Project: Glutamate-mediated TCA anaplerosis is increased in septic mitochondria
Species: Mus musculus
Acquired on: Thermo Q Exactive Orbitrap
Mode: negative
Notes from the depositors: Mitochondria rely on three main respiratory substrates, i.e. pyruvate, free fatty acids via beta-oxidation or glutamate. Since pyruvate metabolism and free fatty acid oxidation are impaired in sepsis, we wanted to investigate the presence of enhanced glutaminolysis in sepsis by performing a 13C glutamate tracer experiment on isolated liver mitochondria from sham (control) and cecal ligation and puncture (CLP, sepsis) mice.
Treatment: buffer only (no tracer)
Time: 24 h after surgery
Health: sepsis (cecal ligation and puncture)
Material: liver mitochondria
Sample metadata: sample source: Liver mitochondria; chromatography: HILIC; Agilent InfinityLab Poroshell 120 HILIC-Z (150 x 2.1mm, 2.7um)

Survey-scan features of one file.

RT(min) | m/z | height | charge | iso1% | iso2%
25.05 | 200.130 | 7.1e5 | 1 | 8 | -
25.05 | 244.156 | 6.0e5 | 1 | 14 | -
25.05 | 293.157 | 2.5e5 | - | - | -
25.05 | 301.178 | 2.0e5 | - | - | -
25.06 | 210.161 | 3.7e5 | - | - | -
25.07 | 210.156 | 1.7e6 | - | - | -
25.07 | 210.158 | 6.4e5 | - | - | -
25.12 | 284.260 | 4.4e6 | - | - | -
25.12 | 73.030 | 3.9e6 | - | - | -
25.12 | 139.077 | 2.2e6 | - | - | -
25.12 | 124.041 | 5.4e5 | - | - | -
25.12 | 366.264 | 3.6e5 | 1 | 20 | -
25.12 | 163.004 | 1.8e5 | - | - | -
25.17 | 314.198 | 2.0e5 | - | - | -
25.17 | 284.188 | 1.9e5 | - | - | -
25.19 | 574.388 | 2.0e5 | 1 | 44 | -
25.20 | 347.235 | 1.2e6 | 1 | 22 | -
25.21 | 318.100 | 2.1e5 | - | - | -
25.22 | 312.183 | 4.8e5 | 1 | 15 | -
25.22 | 285.256 | 2.1e5 | - | - | -
25.27 | 142.124 | 1.1e6 | 1 | 9 | -
25.27 | 242.110 | 2.8e5 | - | - | -
25.29 | 353.282 | 1.0e6 | 1 | 21 | -
25.29 | 200.166 | 8.1e5 | 1 | 13 | -
25.29 | 340.306 | 2.2e5 | - | - | -
25.30 | 241.107 | 2.5e6 | - | - | -
25.30 | 305.024 | 1.6e6 | - | - | -
25.30 | 427.020 | 2.2e5 | - | - | -
25.33 | 127.015 | 9.4e5 | - | - | -
25.33 | 375.280 | 2.1e5 | - | - | -
25.34 | 103.040 | 3.8e6 | - | - | -
25.35 | 185.044 | 7.6e5 | - | - | -
25.36 | 227.130 | 4.4e5 | 1 | 14 | -
25.36 | 324.180 | 4.1e5 | 1 | 19 | -
25.36 | 264.159 | 3.3e5 | 1 | 16 | -
25.37 | 210.146 | 3.5e5 | - | - | -
25.37 | 237.162 | 2.6e5 | - | - | -
25.39 | 101.025 | 6.0e5 | - | - | -
25.39 | 296.188 | 3.9e5 | - | - | -
25.39 | 284.188 | 1.9e5 | - | - | -
